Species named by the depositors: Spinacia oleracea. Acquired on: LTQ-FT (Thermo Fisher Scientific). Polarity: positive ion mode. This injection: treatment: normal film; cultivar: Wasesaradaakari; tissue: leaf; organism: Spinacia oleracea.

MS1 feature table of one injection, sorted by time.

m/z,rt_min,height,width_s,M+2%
394.907,45.72,1.4e4,28,-
502.614,45.72,1.3e4,22,-
1105.724,45.72,1.2e4,28,-
460.728,45.72,1.2e4,25,-
425.288,45.72,1.2e4,21,-
368.583,45.72,9.8e3,30,-
853.142,45.78,1.9e4,60,-
204.498,45.78,1.0e4,16,-
308.001,45.81,2.5e4,25,-
236.184,45.81,2.5e4,14,-
691.127,45.81,1.8e4,7,-
1286.703,45.81,1.5e4,76,-
614.328,45.81,1.1e4,16,-
1279.713,45.84,2.1e4,76,-
335.259,45.84,1.2e4,35,-
614.280,45.84,9.6e3,25,-
309.998,45.87,2.4e4,77,-
784.479,45.87,1.5e4,22,-
1314.623,45.87,9.3e3,69,-
382.030,45.87,9.1e3,22,-
236.184,45.90,2.7e4,10,-
621.272,45.90,2.5e4,45,-
691.105,45.90,2.1e4,9,-
552.888,45.90,2.0e4,7,-
789.833,45.90,1.8e4,16,-
502.627,45.90,1.6e4,9,-
787.607,45.90,1.3e4,69,-
394.921,45.90,1.3e4,24,-
761.646,45.90,1.3e4,223,-
1021.661,45.90,1.3e4,63,-
1104.709,45.90,1.2e4,21,-
502.610,45.93,1.2e4,10,-
387.767,45.93,8.9e3,56,-
774.603,45.95,2.2e4,118,-
775.510,45.95,1.5e4,63,-
1105.697,45.95,1.5e4,15,-
975.547,45.95,1.4e4,82,-
368.578,45.95,1.1e4,7,-
786.603,45.98,2.4e4,71,-
541.282,45.98,1.7e4,10,-
496.341,45.98,8.9e3,26,-
691.073,46.01,2.4e4,15,-
770.572,46.01,1.9e4,300,-
204.498,46.01,1.4e4,14,-
1134.750,46.01,1.4e4,223,-
622.276,46.01,1.2e4,29,-
391.284,46.01,1.0e4,52,-
595.474,46.04,2.0e4,50,-
306.741,46.04,1.8e4,28,-
1278.710,46.04,1.7e4,84,-
601.411,46.04,1.4e4,34,-
1094.858,46.04,9.2e3,29,-
789.623,46.04,8.6e3,54,-
956.625,46.07,2.7e4,80,-
613.468,46.07,2.6e4,56,19
1007.645,46.07,1.6e4,65,-
937.551,46.07,1.2e4,58,-
775.607,46.07,1.2e4,43,-
1280.214,46.07,1.2e4,56,-
309.998,46.09,3.0e4,7,-
603.434,46.09,2.7e4,32,-
757.528,46.09,2.3e4,54,-
552.874,46.09,2.1e4,12,-
789.819,46.09,1.9e4,12,-
800.619,46.09,1.8e4,56,-
394.915,46.09,1.6e4,10,-
425.291,46.09,1.5e4,13,-
502.618,46.09,1.5e4,17,-
1382.149,46.09,1.4e4,36,-
460.732,46.09,1.4e4,15,-
368.587,46.09,1.2e4,15,-
614.308,46.12,2.3e4,12,-
552.879,46.12,1.7e4,20,-
853.477,46.12,1.7e4,27,-
812.618,46.12,1.4e4,63,-
1261.699,46.12,1.4e4,31,28
788.620,46.12,1.2e4,69,-
389.112,46.12,9.1e3,10,-
1315.629,46.12,9.0e3,15,-
502.634,46.15,1.6e4,12,-
309.998,46.18,2.7e4,49,-
959.574,46.18,2.4e4,84,-
236.184,46.18,2.2e4,7,-
1120.734,46.18,2.2e4,138,-
306.741,46.18,1.6e4,24,-
204.498,46.18,1.5e4,26,-
1105.740,46.18,1.3e4,15,-
968.635,46.18,1.2e4,31,-
378.030,46.18,1.0e4,50,-
616.494,46.18,8.9e3,17,-
691.098,46.20,2.3e4,18,-
614.318,46.20,2.2e4,8,-
552.887,46.20,2.1e4,14,-
502.628,46.20,1.5e4,12,-
394.923,46.20,1.3e4,14,-
335.259,46.20,1.1e4,14,-
368.594,46.20,1.1e4,12,-
834.575,46.20,8.8e3,56,-
939.597,46.23,3.3e4,60,-
614.325,46.23,2.4e4,12,-
552.894,46.23,2.1e4,12,-
460.745,46.23,1.3e4,7,-
691.113,46.26,2.5e4,13,-
425.301,46.26,1.4e4,9,-
761.591,46.29,1.7e4,208,-
394.917,46.32,1.2e4,9,-
758.531,46.32,1.2e4,50,-
425.296,46.32,1.2e4,27,-
460.738,46.32,1.1e4,22,-
1279.212,46.35,2.6e4,80,-
808.587,46.35,1.0e4,127,-
614.295,46.38,1.9e4,11,-
852.808,46.41,1.1e4,62,-
614.266,46.44,1.7e4,11,-
960.577,46.44,1.2e4,84,-
789.767,46.44,1.2e4,13,-
552.838,46.44,1.0e4,9,-
308.001,46.47,3.1e4,30,-
339.346,46.47,1.6e4,33,-
335.259,46.47,9.0e3,16,-
460.715,46.47,8.6e3,11,-
691.059,46.50,1.8e4,50,-
1105.666,46.50,1.2e4,15,-
394.897,46.50,1.1e4,9,-
1008.648,46.50,1.0e4,73,-
552.845,46.53,1.4e4,16,-
394.892,46.53,1.2e4,18,-
460.708,46.53,1.1e4,13,-
350.117,46.56,1.9e4,31,-
921.418,46.56,1.2e4,24,-
394.907,46.56,9.3e3,9,-
236.184,46.59,2.3e4,15,-
614.292,46.59,2.1e4,9,-
552.862,46.59,1.9e4,11,-
394.904,46.59,1.4e4,11,-
502.604,46.59,1.4e4,11,-
460.718,46.59,1.3e4,18,-
1105.693,46.59,1.1e4,22,-
1382.095,46.59,1.1e4,42,-
368.576,46.59,8.8e3,37,-
541.282,46.71,1.9e4,20,-
614.304,46.71,1.9e4,9,-
691.085,46.71,1.8e4,7,-
552.872,46.71,1.5e4,7,-
789.809,46.71,1.5e4,6,-
425.288,46.71,1.2e4,11,-
502.613,46.71,1.2e4,6,-
460.730,46.71,1.1e4,9,-
339.346,46.74,1.5e4,28,-
614.282,46.78,1.7e4,16,-
552.855,46.78,1.3e4,27,-
502.597,46.78,1.1e4,16,-
425.276,46.78,1.0e4,16,-
592.503,46.81,1.1e4,15,-
552.836,46.84,1.6e4,13,-
789.759,46.84,1.2e4,15,-
502.581,46.84,1.2e4,11,-
615.405,46.84,1.0e4,67,-
599.411,46.87,1.6e4,68,-
311.995,46.87,9.0e3,11,-
660.425,46.90,9.4e3,15,-
614.287,46.93,1.8e4,15,-
541.282,46.93,1.6e4,10,-
552.859,46.93,1.4e4,26,-
394.902,46.93,1.3e4,11,-
425.279,46.93,1.1e4,11,-
614.272,46.96,1.7e4,11,-
425.270,46.96,9.5e3,54,-
236.184,46.99,2.3e4,24,-
460.706,46.99,1.1e4,21,-
552.851,47.02,1.3e4,23,-
502.589,47.02,1.1e4,22,-
753.553,47.05,2.7e4,66,-
691.084,47.05,1.6e4,11,-
614.300,47.05,1.6e4,8,-
614.278,47.05,1.4e4,17,-
551.353,47.05,1.3e4,63,-
591.500,47.12,3.0e4,64,-
541.282,47.12,2.2e4,21,-
789.777,47.12,1.5e4,30,-
311.995,47.12,9.0e3,21,-
617.421,47.15,2.0e4,62,-
691.046,47.15,1.7e4,13,-
635.432,47.15,1.6e4,30,-
552.842,47.15,1.4e4,7,-
754.556,47.15,1.3e4,70,-
308.001,47.18,2.8e4,30,-
236.184,47.18,2.6e4,11,-
1105.667,47.18,1.1e4,19,-
394.899,47.18,1.1e4,11,-
469.355,47.21,1.5e4,56,-
896.774,47.21,1.3e4,57,-
381.036,47.21,1.1e4,34,-
744.556,47.21,9.4e3,46,-
691.073,47.24,2.0e4,42,-
915.607,47.24,1.5e4,60,-
394.906,47.24,1.2e4,23,-
502.605,47.24,1.2e4,12,-
425.284,47.24,1.1e4,8,-
460.720,47.24,1.1e4,17,-
583.416,47.27,1.9e4,13,-
614.316,47.27,1.5e4,13,-
460.740,47.27,9.0e3,8,-
1382.118,47.31,1.0e4,23,-
552.875,47.31,8.9e3,19,-
691.083,47.34,1.5e4,21,-
1071.570,47.37,1.4e4,17,-
236.184,47.40,2.0e4,11,-
350.117,47.43,2.2e4,88,-
541.283,47.47,2.2e4,47,-
1071.905,47.47,2.2e4,19,-
552.860,47.50,1.4e4,21,-
460.725,47.50,8.9e3,23,-
614.276,47.59,1.4e4,13,-
552.849,47.59,1.4e4,8,-
1105.677,47.59,9.5e3,11,-
483.273,47.66,1.1e4,51,-
789.791,47.72,1.3e4,23,-
673.482,47.72,9.8e3,90,-
309.998,47.78,2.4e4,63,33
236.184,47.78,2.3e4,13,-
552.866,47.85,1.4e4,21,-
394.905,47.85,1.1e4,52,-
502.607,47.85,1.1e4,21,-
368.579,47.85,9.9e3,40,-
691.104,47.91,1.4e4,11,-
614.315,47.91,1.4e4,19,-
425.294,47.94,8.7e3,6,-
236.184,48.00,2.2e4,22,-
691.066,48.00,1.8e4,13,-
614.280,48.00,1.7e4,9,-
552.853,48.00,1.4e4,9,-
614.291,48.07,1.9e4,15,-
552.864,48.07,1.5e4,15,-
502.604,48.07,1.1e4,13,-
308.001,48.10,2.8e4,60,-
381.036,48.10,1.2e4,103,-
789.804,48.13,1.6e4,49,-
394.908,48.13,1.2e4,28,-
1041.783,48.16,1.3e4,47,-
425.289,48.16,1.2e4,24,-
614.315,48.16,8.7e3,7,-
1184.170,48.19,3.1e4,59,-
691.091,48.19,2.1e4,16,-
552.871,48.19,1.9e4,49,-
921.439,48.19,1.5e4,15,-
502.613,48.19,1.2e4,16,-
460.730,48.19,1.1e4,24,-
790.116,48.19,1.0e4,13,-
1097.622,48.19,1.0e4,57,-
311.995,48.19,9.5e3,26,-
1382.112,48.22,1.2e4,45,-
764.506,48.22,1.1e4,57,-
583.416,48.25,1.9e4,20,23
789.819,48.25,1.6e4,26,-
552.880,48.25,1.4e4,13,-
394.917,48.25,1.2e4,13,-
502.620,48.25,1.1e4,13,-
832.579,48.28,2.0e4,38,-
1101.643,48.28,8.8e3,163,-
691.080,48.31,2.1e4,44,-
614.298,48.31,2.1e4,38,-
502.606,48.31,1.3e4,16,-
425.283,48.31,1.1e4,9,-
460.722,48.31,1.1e4,28,-
748.484,48.31,1.0e4,42,-
368.579,48.31,8.9e3,20,-
1124.538,48.34,2.3e4,44,-
806.544,48.34,1.8e4,44,-
789.783,48.34,1.5e4,29,-
195.154,48.34,1.5e4,20,-
921.427,48.34,1.2e4,7,-
1126.535,48.34,9.5e3,49,-
787.606,48.34,8.6e3,46,-
769.488,48.37,3.2e4,57,-
785.462,48.37,2.2e4,62,-
1122.541,48.37,2.1e4,46,-
292.726,48.37,1.8e4,34,-
795.575,48.37,1.0e4,106,-
647.544,48.37,9.0e3,11,-
1094.858,48.37,8.8e3,35,-
747.482,48.40,1.6e4,40,-
335.259,48.40,1.3e4,29,-
353.269,48.40,1.1e4,13,-
311.995,48.40,1.1e4,44,-
567.442,48.43,2.2e4,34,-
789.819,48.43,1.8e4,13,-
909.560,48.43,1.4e4,22,-
691.111,48.43,1.4e4,13,-
552.891,48.43,1.4e4,13,-
614.321,48.43,1.4e4,9,-
502.613,48.43,1.2e4,22,-
792.564,48.43,9.9e3,29,-
502.626,48.43,9.4e3,20,-
794.572,48.46,2.1e4,127,-
552.876,48.46,1.7e4,16,-
1125.541,48.46,1.4e4,42,-
691.097,48.49,2.0e4,13,-
921.455,48.49,1.1e4,13,-
425.295,48.49,8.9e3,7,-
308.001,48.52,2.7e4,22,-
729.496,48.52,2.7e4,34,-
1042.787,48.52,9.2e3,40,-
808.587,48.52,8.8e3,89,-
1103.706,48.55,3.0e4,1263,-
236.184,48.55,2.5e4,7,-
1123.545,48.55,1.6e4,38,-
786.466,48.55,1.0e4,55,-
834.575,48.55,9.4e3,42,-
614.280,48.58,1.4e4,13,-
1184.671,48.61,1.9e4,64,-
691.064,48.61,1.3e4,11,-
425.279,48.61,8.8e3,13,-
1185.172,48.64,1.3e4,55,-
921.428,48.64,1.2e4,14,-
460.725,48.64,1.0e4,16,-
614.286,48.64,1.0e4,5,-
502.608,48.67,1.3e4,13,-
1183.668,48.70,2.4e4,60,-
1096.618,48.70,1.8e4,57,-
425.294,48.70,1.4e4,7,-
460.734,48.70,1.4e4,24,-
368.590,48.70,9.4e3,13,-
691.094,48.73,2.3e4,22,-
614.309,48.73,2.3e4,19,-
789.819,48.73,1.7e4,20,-
394.917,48.73,1.4e4,9,-
1105.733,48.73,1.3e4,20,-
1242.841,48.73,1.3e4,27,40
394.922,48.73,9.1e3,11,-
394.914,48.82,1.3e4,15,-
425.291,48.82,1.2e4,15,-
497.344,48.85,2.6e4,55,-
502.618,48.85,1.4e4,35,-
308.001,48.92,2.6e4,7,-
522.357,48.98,1.2e4,50,-
1105.698,49.01,9.6e3,7,-
810.387,49.01,9.2e3,158,-
691.067,49.04,1.6e4,9,-
614.284,49.04,1.5e4,9,-
552.857,49.04,1.4e4,9,-
789.787,49.04,1.3e4,13,-
394.905,49.04,1.1e4,13,-
502.599,49.04,1.0e4,13,-
425.281,49.04,9.5e3,11,-
460.718,49.04,9.1e3,13,-
1382.072,49.07,9.8e3,11,-
1218.782,49.07,9.5e3,55,-
614.271,49.10,1.4e4,15,-
1105.672,49.10,1.1e4,22,-
502.588,49.10,8.8e3,17,-
691.104,49.13,1.4e4,11,-
614.318,49.13,1.4e4,11,-
425.301,49.13,8.5e3,11,-
308.001,49.20,2.9e4,19,-
350.117,49.20,2.1e4,28,-
811.920,49.20,1.9e4,73,-
460.728,49.26,9.1e3,25,-
409.274,49.29,1.2e4,11,-
394.910,49.29,1.1e4,11,-
425.289,49.29,1.0e4,9,-
921.434,49.29,9.4e3,13,-
502.613,49.29,9.0e3,15,-
541.282,49.32,1.6e4,50,-
614.299,49.32,1.5e4,21,-
691.085,49.32,1.4e4,17,-
789.806,49.32,1.2e4,25,-
614.313,49.35,1.4e4,15,-
691.099,49.35,1.4e4,14,-
789.825,49.35,1.3e4,6,-
552.883,49.35,1.0e4,14,-
324.290,49.41,9.1e3,13,-
394.916,49.41,8.8e3,26,-
425.279,49.44,8.7e3,15,-
381.036,49.48,9.1e3,42,-
1066.239,49.51,1.6e4,10,-
691.063,49.51,1.2e4,10,-
308.001,49.54,2.9e4,10,-
764.524,49.54,2.7e4,76,-
236.184,49.54,2.4e4,14,-
691.074,49.58,2.0e4,44,-
614.289,49.58,1.9e4,51,-
921.421,49.58,1.2e4,31,-
425.286,49.58,1.0e4,29,-
460.723,49.58,9.8e3,44,-
552.862,49.61,1.6e4,37,-
789.793,49.61,1.6e4,27,-
1105.701,49.61,1.3e4,38,-
617.422,49.61,9.5e3,32,-
394.903,49.64,1.3e4,21,-
425.279,49.64,1.2e4,11,-
502.601,49.64,1.2e4,30,-
368.575,49.64,9.4e3,19,-
350.117,49.70,1.7e4,21,-
599.411,49.70,1.6e4,40,-
615.405,49.70,1.5e4,36,-
541.282,49.70,1.4e4,25,-
614.299,49.73,1.6e4,8,-
789.808,49.73,1.3e4,8,-
463.132,49.77,1.6e4,10,-
